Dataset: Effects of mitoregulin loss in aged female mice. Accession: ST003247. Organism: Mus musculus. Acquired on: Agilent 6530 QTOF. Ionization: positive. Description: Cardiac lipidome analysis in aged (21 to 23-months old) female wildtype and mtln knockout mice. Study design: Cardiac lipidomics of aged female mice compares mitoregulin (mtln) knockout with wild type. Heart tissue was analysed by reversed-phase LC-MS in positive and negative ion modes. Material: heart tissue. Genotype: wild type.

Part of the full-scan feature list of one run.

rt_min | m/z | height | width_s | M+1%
0.88 | 876.500 | 2.5e3 | 6 | -
0.88 | 618.314 | 2.3e3 | 9 | -
0.88 | 447.608 | 1.9e3 | 14 | -
0.88 | 426.783 | 1.9e3 | 5 | -
0.88 | 252.678 | 1.7e3 | 6 | -
0.88 | 409.242 | 1.6e3 | 12 | -
0.89 | 611.391 | 1.4e4 | 12 | 40
0.89 | 342.263 | 9.5e3 | 10 | -
0.89 | 549.378 | 8.8e3 | 16 | -
0.89 | 612.242 | 8.8e3 | 7 | 29
0.89 | 384.584 | 7.1e3 | 15 | -
0.89 | 469.331 | 7.0e3 | 19 | -
0.89 | 620.397 | 6.9e3 | 15 | 71
0.89 | 765.417 | 3.2e3 | 9 | -
0.89 | 223.489 | 2.8e3 | 13 | -
0.89 | 492.803 | 2.4e3 | 18 | -
0.89 | 402.284 | 2.3e3 | 8 | -
0.89 | 506.275 | 2.2e3 | 6 | -
0.90 | 838.542 | 2.4e4 | 9 | 50
0.90 | 468.200 | 2.0e4 | 6 | -
0.90 | 576.370 | 1.4e4 | 12 | 62
0.90 | 280.188 | 7.1e3 | 11 | 49
0.90 | 469.326 | 7.1e3 | 8 | -
0.90 | 452.232 | 6.7e3 | 6 | 27
0.90 | 1195.756 | 6.2e3 | 11 | 72
0.90 | 264.204 | 5.9e3 | 10 | 37
0.90 | 405.795 | 5.6e3 | 21 | 64
0.90 | 263.686 | 5.5e3 | 13 | -
0.90 | 670.406 | 4.7e3 | 17 | 73
0.90 | 309.539 | 4.1e3 | 14 | -
0.90 | 329.064 | 4.0e3 | 8 | -
0.90 | 288.217 | 3.6e3 | 11 | -
0.90 | 159.065 | 2.7e3 | 8 | -
0.90 | 334.235 | 2.6e3 | 6 | -
0.90 | 458.796 | 2.0e3 | 4 | -
0.90 | 126.101 | 2.0e3 | 9 | -
0.91 | 403.931 | 1.1e4 | 19 | 88
0.91 | 388.243 | 1.0e4 | 11 | -
0.91 | 421.277 | 7.0e3 | 13 | -
0.91 | 444.246 | 5.5e3 | 15 | 51
0.91 | 216.193 | 4.1e3 | 9 | -
0.91 | 448.236 | 3.9e3 | 4 | -
0.91 | 209.063 | 3.8e3 | 6 | -
0.91 | 308.136 | 3.1e3 | 11 | -
0.91 | 391.011 | 3.0e3 | 9 | -
0.91 | 596.270 | 2.4e3 | 6 | -
0.91 | 307.045 | 2.3e3 | 11 | -
0.92 | 257.683 | 6.7e3 | 16 | 45
0.92 | 314.230 | 6.1e3 | 9 | -
0.92 | 235.171 | 4.7e3 | 12 | -
0.92 | 343.234 | 3.9e3 | 4 | -
0.92 | 533.368 | 3.8e3 | 13 | 74
0.92 | 404.600 | 3.6e3 | 20 | -
0.92 | 433.263 | 3.2e3 | 11 | -
0.92 | 746.438 | 1.9e3 | 11 | -
0.94 | 282.147 | 1.2e4 | 8 | -
0.94 | 581.380 | 5.5e3 | 10 | 37
0.94 | 539.386 | 5.0e3 | 15 | -
0.94 | 237.106 | 3.5e3 | 12 | -
0.94 | 329.207 | 3.2e3 | 22 | -
0.94 | 274.189 | 2.7e3 | 6 | -
0.94 | 397.244 | 2.6e3 | 5 | -
0.94 | 200.164 | 2.5e3 | 9 | -
0.94 | 294.130 | 2.5e3 | 6 | -
0.94 | 755.433 | 2.4e3 | 14 | -
0.94 | 247.206 | 2.2e3 | 5 | -
0.95 | 321.223 | 1.8e4 | 10 | 37
0.95 | 471.188 | 3.8e3 | 11 | -
0.95 | 283.171 | 3.7e3 | 16 | -
0.95 | 393.245 | 3.2e3 | 22 | -
0.95 | 470.326 | 2.9e3 | 18 | -
0.95 | 423.261 | 2.5e3 | 15 | -
0.95 | 484.825 | 2.5e3 | 9 | -
0.95 | 299.706 | 2.4e3 | 6 | -
0.95 | 466.273 | 2.2e3 | 6 | -
0.95 | 126.103 | 2.0e3 | 9 | -
0.95 | 307.207 | 2.0e3 | 4 | -
0.95 | 785.480 | 2.0e3 | 6 | -
0.96 | 171.149 | 1.3e4 | 7 | -
0.96 | 625.442 | 8.3e3 | 10 | -
0.96 | 517.356 | 6.1e3 | 11 | 60
0.96 | 597.408 | 3.7e3 | 9 | -
0.96 | 501.264 | 2.2e3 | 5 | -
0.96 | 685.459 | 2.0e3 | 5 | -
0.96 | 393.009 | 1.7e3 | 5 | -
0.97 | 502.302 | 6.4e3 | 10 | -
0.97 | 299.208 | 4.4e3 | 8 | -
0.97 | 214.180 | 4.3e3 | 11 | -
0.97 | 626.437 | 3.5e3 | 13 | -
0.97 | 539.888 | 3.4e3 | 12 | -
0.97 | 225.128 | 3.3e3 | 10 | -
0.97 | 124.086 | 2.7e3 | 176 | -
0.97 | 592.840 | 2.6e3 | 18 | 102
0.97 | 881.552 | 2.6e3 | 8 | -
0.98 | 796.532 | 2.2e4 | 23 | -
0.98 | 677.413 | 6.8e3 | 15 | 81
0.98 | 1040.625 | 6.1e3 | 10 | 57
0.98 | 306.204 | 3.7e3 | 12 | -
0.98 | 671.415 | 3.3e3 | 22 | -
0.98 | 895.420 | 3.2e3 | 6 | -
0.98 | 451.945 | 3.2e3 | 20 | -
0.98 | 752.506 | 2.3e3 | 23 | -
0.98 | 419.275 | 2.2e3 | 11 | -
0.98 | 313.224 | 1.9e3 | 7 | -
0.98 | 236.164 | 1.8e3 | 6 | -
0.99 | 429.237 | 1.9e4 | 10 | 44
0.99 | 520.818 | 1.7e4 | 11 | 66
0.99 | 751.378 | 1.2e4 | 6 | 40
0.99 | 343.223 | 3.7e3 | 4 | -
0.99 | 374.226 | 3.7e3 | 13 | -
1.01 | 1026.610 | 2.2e4 | 17 | 60
1.01 | 585.835 | 8.1e3 | 14 | 73
1.01 | 735.405 | 6.5e3 | 7 | 45
1.01 | 328.211 | 5.5e3 | 26 | -
1.01 | 633.889 | 4.6e3 | 12 | 51
1.01 | 1309.786 | 4.4e3 | 11 | -
1.01 | 284.177 | 2.3e3 | 11 | -
1.02 | 437.269 | 2.0e4 | 13 | 73
1.02 | 797.534 | 1.1e4 | 15 | -
1.02 | 657.398 | 6.7e3 | 18 | 35
1.02 | 814.544 | 3.1e3 | 9 | -
1.02 | 252.081 | 2.2e3 | 7 | -
1.02 | 761.986 | 2.2e3 | 21 | -
1.02 | 1210.775 | 2.0e3 | 14 | -
1.02 | 384.280 | 2.0e3 | 4 | -
1.02 | 547.886 | 1.8e3 | 24 | -
1.02 | 358.363 | 1.7e3 | 6 | -
1.03 | 164.040 | 2.0e4 | 9 | -
1.03 | 235.090 | 6.5e3 | 10 | -
1.03 | 267.155 | 5.3e3 | 7 | -
1.03 | 470.794 | 5.1e3 | 19 | -
1.03 | 256.189 | 4.2e3 | 6 | -
1.03 | 422.595 | 3.6e3 | 12 | 89
1.03 | 377.259 | 2.9e3 | 19 | -
1.03 | 375.584 | 2.7e3 | 10 | -
1.03 | 451.261 | 2.3e3 | 7 | -
1.04 | 467.348 | 2.3e4 | 14 | 29
1.04 | 390.241 | 1.8e4 | 9 | -
1.04 | 229.195 | 1.1e4 | 9 | -
1.04 | 292.195 | 6.4e3 | 11 | -
1.04 | 1121.719 | 6.3e3 | 9 | 73
1.04 | 471.073 | 4.5e3 | 10 | -
1.04 | 292.445 | 4.3e3 | 9 | -
1.04 | 211.169 | 3.6e3 | 10 | -
1.04 | 315.297 | 2.6e3 | 8 | -
1.04 | 358.721 | 2.6e3 | 6 | -
1.04 | 800.522 | 2.4e3 | 7 | -
1.05 | 250.178 | 2.4e4 | 9 | 20
1.05 | 374.580 | 2.3e4 | 11 | 69
1.05 | 645.939 | 1.5e4 | 24 | 84
1.05 | 212.164 | 5.5e3 | 16 | -
1.05 | 391.229 | 4.3e3 | 9 | -
1.05 | 235.174 | 3.6e3 | 9 | -
1.05 | 345.227 | 3.5e3 | 7 | -
1.05 | 193.150 | 3.4e3 | 9 | -
1.05 | 1209.770 | 2.9e3 | 19 | -
1.05 | 473.072 | 2.4e3 | 8 | -
1.05 | 274.185 | 2.4e3 | 3 | -
1.05 | 268.187 | 2.0e3 | 5 | -
1.05 | 725.493 | 1.8e3 | 4 | -
1.07 | 376.763 | 6.0e3 | 33 | -
1.07 | 582.870 | 5.0e3 | 11 | -
1.07 | 256.185 | 4.3e3 | 7 | -
1.07 | 390.592 | 3.1e3 | 11 | -
1.07 | 508.663 | 3.0e3 | 18 | -
1.07 | 541.667 | 2.4e3 | 16 | -
1.07 | 416.769 | 2.2e3 | 6 | -
1.07 | 762.487 | 2.1e3 | 21 | -
1.07 | 423.318 | 2.1e3 | 6 | -
1.07 | 345.738 | 2.1e3 | 6 | -
1.08 | 253.166 | 1.6e4 | 9 | 29
1.08 | 431.631 | 7.7e3 | 15 | -
1.08 | 324.193 | 3.4e3 | 7 | -
1.08 | 323.725 | 3.4e3 | 14 | -
1.08 | 345.221 | 3.2e3 | 7 | -
1.08 | 648.381 | 2.5e3 | 6 | -
1.08 | 479.645 | 2.2e3 | 13 | -
1.08 | 477.806 | 2.1e3 | 14 | -
1.08 | 328.286 | 1.8e3 | 5 | -
1.08 | 314.702 | 1.7e3 | 7 | -
1.08 | 811.995 | 1.7e3 | 4 | -
1.09 | 430.963 | 2.2e4 | 15 | 12
1.09 | 236.084 | 1.4e4 | 7 | -
1.09 | 334.480 | 1.1e4 | 13 | 43
1.09 | 547.354 | 1.0e4 | 9 | -
1.09 | 628.390 | 6.3e3 | 38 | -
1.09 | 647.368 | 4.7e3 | 9 | -
1.09 | 323.474 | 3.6e3 | 14 | -
1.09 | 742.420 | 3.4e3 | 10 | -
1.09 | 370.743 | 3.4e3 | 16 | -
1.09 | 471.296 | 3.1e3 | 18 | -
1.09 | 237.093 | 2.8e3 | 4 | -
1.09 | 649.371 | 2.3e3 | 4 | -
1.09 | 864.557 | 2.2e3 | 4 | -
1.09 | 335.233 | 2.0e3 | 9 | -
1.09 | 373.995 | 1.8e3 | 6 | -
1.10 | 493.652 | 2.0e4 | 15 | 84
1.10 | 459.298 | 1.3e4 | 6 | -
1.10 | 230.155 | 8.6e3 | 7 | 25
1.10 | 460.647 | 8.4e3 | 13 | -
